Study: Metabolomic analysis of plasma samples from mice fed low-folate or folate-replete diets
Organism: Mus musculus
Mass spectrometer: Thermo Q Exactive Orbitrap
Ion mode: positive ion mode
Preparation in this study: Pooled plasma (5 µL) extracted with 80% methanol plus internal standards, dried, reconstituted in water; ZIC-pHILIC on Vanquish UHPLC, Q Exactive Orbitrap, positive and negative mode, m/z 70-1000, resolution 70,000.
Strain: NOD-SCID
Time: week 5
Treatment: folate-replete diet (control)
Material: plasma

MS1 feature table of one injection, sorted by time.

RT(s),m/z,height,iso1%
392,819.273,1.2e5,-
392,208.108,1.1e5,-
392,151.112,1.0e5,-
392,246.134,8.9e4,-
392,627.533,8.9e4,-
392,166.144,8.6e4,-
392,141.091,6.4e4,-
392,91.251,5.9e4,-
393,212.109,2.7e5,-
393,384.221,1.9e5,-
393,400.887,7.6e4,-
394,434.038,1.3e5,-
394,633.178,1.3e5,-
394,212.115,1.2e5,-
394,139.087,8.4e4,-
394,121.028,7.4e4,-
394,833.587,6.7e4,-
396,834.516,2.0e5,-
396,237.911,2.0e5,-
396,218.175,1.7e5,-
396,198.113,1.2e5,-
396,187.108,1.1e5,-
396,401.247,7.9e4,-
396,212.897,7.4e4,-
396,153.066,6.8e4,-
397,231.170,6.4e5,11
397,212.081,3.3e5,-
397,423.183,3.2e5,-
397,188.081,2.0e5,-
397,497.134,1.2e5,-
397,179.064,7.5e4,-
397,815.694,7.4e4,-
398,312.120,1.4e5,-
398,214.144,1.1e5,-
398,167.107,9.3e4,-
399,130.061,1.3e5,-
399,210.899,8.6e4,-
399,220.133,5.5e4,-
400,189.087,4.5e5,-
400,194.118,4.4e5,-
400,211.069,3.0e5,-
400,135.107,2.1e5,-
400,204.087,1.9e5,-
400,172.061,1.6e5,-
400,251.000,1.1e5,-
400,171.076,1.0e5,-
400,756.550,1.0e5,-
400,225.123,8.8e4,-
400,169.097,8.7e4,-
400,183.102,7.3e4,-
400,318.191,6.9e4,-
400,252.997,6.9e4,-
402,266.075,4.5e5,-
402,140.054,4.4e5,-
402,487.178,4.3e5,-
402,212.015,3.3e5,-
402,196.072,2.8e5,-
402,145.986,2.4e5,-
402,144.066,1.9e5,-
402,859.260,1.1e5,-
402,213.160,1.0e5,-
402,96.064,7.8e4,-
402,804.550,6.3e4,-
403,455.180,5.7e5,16
403,138.055,5.0e5,-
403,229.155,1.7e5,-
403,212.078,1.6e5,-
403,186.076,1.5e5,-
403,166.975,9.9e4,-
403,193.159,8.7e4,-
403,182.085,8.7e4,-
403,627.533,8.4e4,-
403,787.661,7.7e4,-
403,87.511,7.5e4,-
403,322.910,6.9e4,-
403,424.185,6.3e4,-
404,83.060,5.6e5,-
404,212.109,3.2e5,-
404,927.463,2.7e5,-
404,244.079,2.3e5,-
404,157.083,1.8e5,-
404,126.055,1.8e5,-
404,182.067,1.6e5,-
404,113.090,8.5e4,-
404,136.108,7.7e4,-
405,90.091,5.3e5,-
405,87.399,1.5e5,-
405,519.116,1.1e5,-
405,251.047,1.0e5,-
406,119.016,2.9e5,-
406,638.157,1.3e5,-
406,234.071,1.2e5,-
406,797.235,1.1e5,-
406,488.181,9.7e4,-
406,195.088,8.1e4,-
406,406.202,7.9e4,-
406,84.396,7.7e4,-
408,140.047,6.5e5,-
408,657.202,5.3e5,-
408,615.184,3.5e5,-
408,150.113,2.7e5,-
408,135.097,1.9e5,-
408,828.266,1.6e5,-
408,228.134,1.5e5,-
408,143.082,1.4e5,-
408,135.143,1.4e5,-
408,369.008,9.6e4,-
408,315.166,8.1e4,-
408,124.089,8.1e4,-
408,256.129,7.2e4,-
409,152.047,4.1e5,-
409,139.095,3.6e5,-
409,291.031,3.4e5,-
409,139.008,3.1e5,-
409,286.076,2.4e5,-
409,135.096,2.4e5,-
409,135.060,1.2e5,-
409,616.123,1.0e5,-
409,123.092,8.5e4,-
409,188.092,7.1e4,-
409,152.071,6.6e4,-
410,204.134,4.7e5,-
410,186.124,3.9e5,-
410,134.081,2.2e5,-
410,619.184,2.0e5,-
410,657.173,1.0e5,-
410,236.082,8.2e4,-
410,168.066,6.9e4,-
411,103.955,3.2e5,-
411,180.077,1.6e5,-
411,927.796,1.3e5,-
411,94.052,1.3e5,-
411,211.169,1.1e5,-
411,227.064,9.1e4,-
411,90.066,6.6e4,-
412,118.123,5.2e5,-
412,172.116,3.7e5,-
412,241.999,2.7e5,-
412,188.128,1.9e5,-
412,190.108,1.8e5,-
412,243.997,1.5e5,-
412,113.107,1.4e5,-
412,268.062,1.1e5,-
412,140.959,8.1e4,-
412,87.510,8.0e4,-
413,139.006,4.1e5,-
413,139.043,3.2e5,-
413,114.055,2.9e5,-
413,135.106,1.8e5,-
413,139.059,1.5e5,-
413,391.960,1.4e5,-
413,142.098,1.1e5,-
413,157.097,1.1e5,-
413,719.239,9.6e4,-
413,145.061,8.9e4,-
413,240.123,5.7e4,-
415,240.095,2.5e5,-
415,159.076,2.2e5,-
415,93.045,2.1e5,-
415,140.118,1.7e5,-
415,218.114,1.5e5,-
415,217.068,8.7e4,-
415,153.132,8.5e4,-
415,234.918,8.0e4,-
415,220.182,8.0e4,-
415,151.087,6.1e4,-
416,405.199,2.9e5,-
416,139.058,2.6e5,-
416,261.121,1.9e5,-
416,154.044,1.3e5,-
416,151.097,9.9e4,-
416,154.123,9.0e4,-
416,275.104,8.5e4,-
416,439.210,7.9e4,-
417,139.008,2.0e5,-
417,212.112,1.4e5,-
417,168.077,1.1e5,-
417,210.899,7.5e4,-
417,142.134,7.4e4,-
417,228.232,6.4e4,-
417,208.108,6.0e4,-
418,827.263,3.6e5,-
418,201.087,2.9e5,-
418,658.206,2.2e5,-
418,729.869,1.4e5,56
418,128.082,1.3e5,-
418,173.117,1.1e5,-
418,245.077,9.6e4,-
418,139.087,8.1e4,-
419,187.058,5.2e5,-
419,111.055,2.4e5,-
419,186.160,2.0e5,-
419,105.954,2.0e5,-
419,212.033,1.8e5,-
419,74.024,1.7e5,-
419,166.975,1.3e5,-
419,446.168,8.6e4,-
419,209.056,7.9e4,-
419,123.117,7.4e4,-
419,146.081,7.3e4,-
